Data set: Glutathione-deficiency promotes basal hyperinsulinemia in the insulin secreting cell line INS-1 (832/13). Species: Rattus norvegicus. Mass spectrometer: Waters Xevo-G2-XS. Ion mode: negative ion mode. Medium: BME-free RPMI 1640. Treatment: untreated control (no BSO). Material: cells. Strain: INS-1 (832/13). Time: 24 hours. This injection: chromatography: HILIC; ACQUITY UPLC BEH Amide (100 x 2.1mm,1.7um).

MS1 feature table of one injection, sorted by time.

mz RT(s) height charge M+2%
1008.485 461 1.8e4 2 -
237.090 461 5.9e3 - -
340.020 462 6.3e3 1 -
913.915 462 2.1e4 2 -
375.114 462 5.2e3 - -
629.141 462 2.1e4 1 14
417.013 462 1.0e4 2 -
762.363 462 7.7e3 1 -
415.111 462 7.5e3 - -
629.147 463 2.0e4 1 14
347.115 463 8.6e3 - -
236.904 463 8.4e3 - -
640.139 463 6.1e4 1 8
604.071 463 5.5e4 1 -
439.096 463 6.7e3 - -
693.151 463 6.6e3 1 18
491.094 463 5.3e3 - -
574.096 463 8.2e3 1 22
234.914 463 1.2e4 - -
625.221 463 1.1e4 1 -
1023.990 463 7.0e3 2 -
563.122 463 5.6e3 1 -
714.671 464 2.5e4 3 -
738.252 464 1.2e4 1 12
611.206 464 9.0e3 - -
294.082 464 2.6e4 - -
489.993 464 2.8e4 1 -
494.162 464 6.5e3 1 -
512.572 465 2.8e4 2 -
304.060 465 1.8e4 - -
699.239 465 7.6e3 1 -
338.047 465 7.5e3 - -
425.287 465 6.8e4 - -
425.455 465 2.3e4 - -
447.061 465 1.8e4 1 13
306.075 465 1.0e4 - -
480.084 465 1.0e4 - -
272.089 465 9.9e3 - -
523.049 465 8.8e3 - -
1123.040 465 6.2e4 2 -
748.353 465 1.9e4 3 -
610.363 465 1.2e4 - -
1026.160 465 8.6e3 1 -
608.091 466 5.2e3 - -
401.014 466 1.8e4 - -
306.998 466 1.1e4 - -
292.946 466 7.7e3 - -
415.989 466 7.2e3 - -
381.984 466 5.2e3 - -
371.928 466 6.8e4 1 2
708.340 466 1.9e4 2 -
481.202 466 1.8e4 - -
708.088 466 1.2e4 2 -
382.944 466 1.2e4 - -
383.929 466 1.2e4 - -
328.923 466 1.1e4 - -
454.977 466 9.2e3 - -
336.928 466 8.9e3 1 -
559.907 466 8.3e3 - -
148.964 466 8.2e3 - -
341.917 466 7.9e3 - -
994.940 466 7.4e3 2 -
158.924 467 4.0e4 - -
639.553 467 3.8e4 - -
176.935 467 1.8e4 - -
640.056 467 1.3e4 - -
256.903 467 1.0e4 - -
304.552 467 9.2e3 1 -
312.464 467 6.8e3 2 -
263.475 467 6.3e4 2 -
1034.962 467 3.7e4 1 17
517.471 467 2.9e4 2 -
426.231 467 2.7e4 - -
639.305 467 2.6e4 2 -
134.046 467 2.5e4 1 -
218.945 467 1.8e4 - -
625.935 467 1.4e4 1 16
1138.541 467 1.1e4 2 -
672.068 467 9.5e3 1 15
607.919 467 8.5e3 1 -
426.398 467 7.9e3 - -
532.448 467 5.3e3 2 -
543.942 467 5.2e3 - -
507.619 467 7.7e4 - -
352.923 467 6.9e4 1 3
402.010 467 6.8e4 - -
1012.987 467 6.5e4 1 7
990.156 467 1.5e4 3 -
325.184 467 1.2e4 1 -
264.473 467 1.1e4 - -
392.903 467 9.1e3 1 -
510.521 467 8.0e3 - -
573.963 467 7.9e3 1 18
270.918 467 5.5e3 - -
370.934 468 4.2e4 - -
506.619 468 2.3e4 - -
621.793 468 2.2e4 2 -
990.483 468 2.2e4 3 -
528.966 468 1.8e4 - -
621.546 468 1.6e4 2 -
